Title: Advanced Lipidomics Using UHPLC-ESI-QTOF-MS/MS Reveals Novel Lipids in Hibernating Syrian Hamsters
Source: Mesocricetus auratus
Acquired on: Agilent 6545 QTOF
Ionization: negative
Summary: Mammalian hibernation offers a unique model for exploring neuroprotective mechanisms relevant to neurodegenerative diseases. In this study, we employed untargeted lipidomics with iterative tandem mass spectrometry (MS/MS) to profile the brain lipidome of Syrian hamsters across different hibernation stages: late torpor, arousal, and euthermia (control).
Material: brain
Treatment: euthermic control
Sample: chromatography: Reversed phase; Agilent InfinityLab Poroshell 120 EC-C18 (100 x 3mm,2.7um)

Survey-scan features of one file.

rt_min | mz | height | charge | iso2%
3.54 | 449.257 | 1.6e3 | 1 | -
3.54 | 351.251 | 1.5e3 | 1 | -
3.54 | 961.625 | 1.4e3 | - | -
3.54 | 983.607 | 1.2e3 | - | -
3.54 | 687.539 | 1.2e3 | 1 | -
3.54 | 578.285 | 1.1e3 | - | -
3.54 | 584.294 | 9.6e2 | - | -
3.55 | 644.315 | 7.6e3 | 1 | -
3.55 | 585.509 | 6.5e3 | 1 | 10
3.55 | 391.232 | 4.8e3 | 1 | -
3.55 | 667.533 | 2.1e3 | 1 | -
3.55 | 666.297 | 1.7e3 | 1 | -
3.55 | 531.268 | 1.2e3 | - | -
3.55 | 748.299 | 1.1e3 | - | -
3.55 | 963.507 | 1.1e3 | - | -
3.55 | 502.291 | 1.0e3 | - | -
3.56 | 613.540 | 4.3e3 | 1 | 12
3.56 | 527.359 | 3.4e3 | 1 | -
3.56 | 608.393 | 3.2e3 | 1 | -
3.56 | 803.434 | 1.8e3 | 1 | -
3.56 | 312.171 | 1.5e3 | - | -
3.56 | 440.285 | 1.1e3 | - | -
3.56 | 553.353 | 9.5e2 | - | -
3.57 | 435.287 | 5.8e3 | 1 | -
3.57 | 413.291 | 5.3e3 | 1 | -
3.57 | 530.333 | 1.4e3 | 1 | -
3.58 | 417.321 | 1.9e3 | - | -
3.58 | 439.306 | 1.3e3 | 1 | -
3.58 | 353.305 | 1.0e3 | - | -
3.59 | 475.342 | 4.2e3 | 1 | -
3.59 | 353.269 | 1.0e3 | - | -
3.60 | 372.311 | 1.1e3 | - | -
3.61 | 373.307 | 5.7e3 | 1 | -
3.62 | 534.319 | 1.1e3 | - | -
3.64 | 491.337 | 6.8e3 | 1 | -
3.64 | 588.328 | 2.5e3 | 1 | -
3.64 | 509.347 | 2.2e3 | - | -
3.64 | 467.335 | 1.8e3 | - | -
3.65 | 670.330 | 1.3e3 | 1 | -
3.65 | 397.296 | 1.0e3 | - | -
3.66 | 477.357 | 1.6e3 | - | -
3.66 | 592.361 | 2.8e3 | 1 | -
3.66 | 604.397 | 1.1e3 | 1 | -
3.68 | 424.306 | 2.9e3 | 1 | -
3.69 | 611.525 | 1.7e3 | 1 | -
3.69 | 391.261 | 1.7e3 | - | -
3.70 | 375.290 | 3.3e3 | 1 | -
3.70 | 606.377 | 1.8e3 | 1 | -
3.70 | 403.305 | 1.5e3 | 1 | -
3.70 | 449.287 | 1.5e3 | - | -
3.70 | 639.556 | 1.4e3 | 1 | -
3.71 | 630.377 | 4.9e3 | 1 | -
3.71 | 532.340 | 2.1e3 | 1 | -
3.71 | 580.362 | 1.2e3 | 1 | -
3.72 | 242.175 | 1.8e3 | - | -
3.72 | 644.392 | 1.1e3 | 1 | -
3.74 | 493.353 | 5.0e3 | 1 | 11
3.76 | 399.322 | 2.3e3 | 1 | -
3.77 | 746.460 | 1.2e3 | - | -
3.78 | 886.508 | 1.5e3 | 1 | -
3.78 | 868.497 | 1.1e3 | - | -
3.79 | 176.949 | 9.9e2 | - | -
3.80 | 491.337 | 4.6e3 | 1 | -
3.80 | 178.944 | 9.6e2 | - | -
3.81 | 347.010 | 1.8e3 | - | -
3.82 | 475.342 | 5.3e3 | 1 | -
3.82 | 870.513 | 1.4e3 | - | -
3.82 | 511.016 | 1.2e3 | - | -
3.82 | 630.421 | 9.7e2 | - | -
3.84 | 485.304 | 2.0e3 | - | -
3.84 | 449.326 | 1.7e3 | - | -
3.84 | 431.315 | 1.2e3 | 1 | -
3.84 | 518.298 | 9.8e2 | - | -
3.85 | 509.347 | 6.2e3 | 1 | -
3.85 | 512.323 | 1.4e3 | - | -
3.85 | 487.303 | 1.1e3 | - | -
3.85 | 424.306 | 1.0e3 | - | -
3.86 | 644.392 | 3.5e3 | 1 | 16
3.86 | 477.357 | 1.5e3 | 1 | -
3.86 | 532.341 | 1.1e3 | 1 | -
3.87 | 415.319 | 3.8e3 | 1 | -
3.87 | 519.290 | 1.5e3 | - | -
3.88 | 515.352 | 1.4e3 | 1 | -
3.88 | 156.943 | 1.0e3 | - | -
3.89 | 546.317 | 2.7e3 | 1 | -
3.89 | 441.321 | 1.9e3 | 1 | -
3.89 | 628.320 | 1.6e3 | 1 | -
3.91 | 949.528 | 2.7e3 | 1 | -
3.91 | 413.305 | 2.6e3 | - | -
3.91 | 931.517 | 1.7e3 | 1 | -
3.91 | 866.575 | 2.4e3 | 1 | -
3.91 | 898.507 | 1.3e3 | - | -
3.92 | 242.175 | 2.0e3 | - | -
3.92 | 157.123 | 1.4e3 | - | -
3.93 | 882.570 | 2.9e3 | 1 | 24
3.93 | 321.279 | 1.8e3 | 1 | -
3.94 | 363.291 | 2.7e3 | 1 | -
3.96 | 862.508 | 2.5e3 | 1 | 31
3.96 | 882.511 | 9.9e2 | 1 | -
3.97 | 529.273 | 8.4e3 | 1 | 6
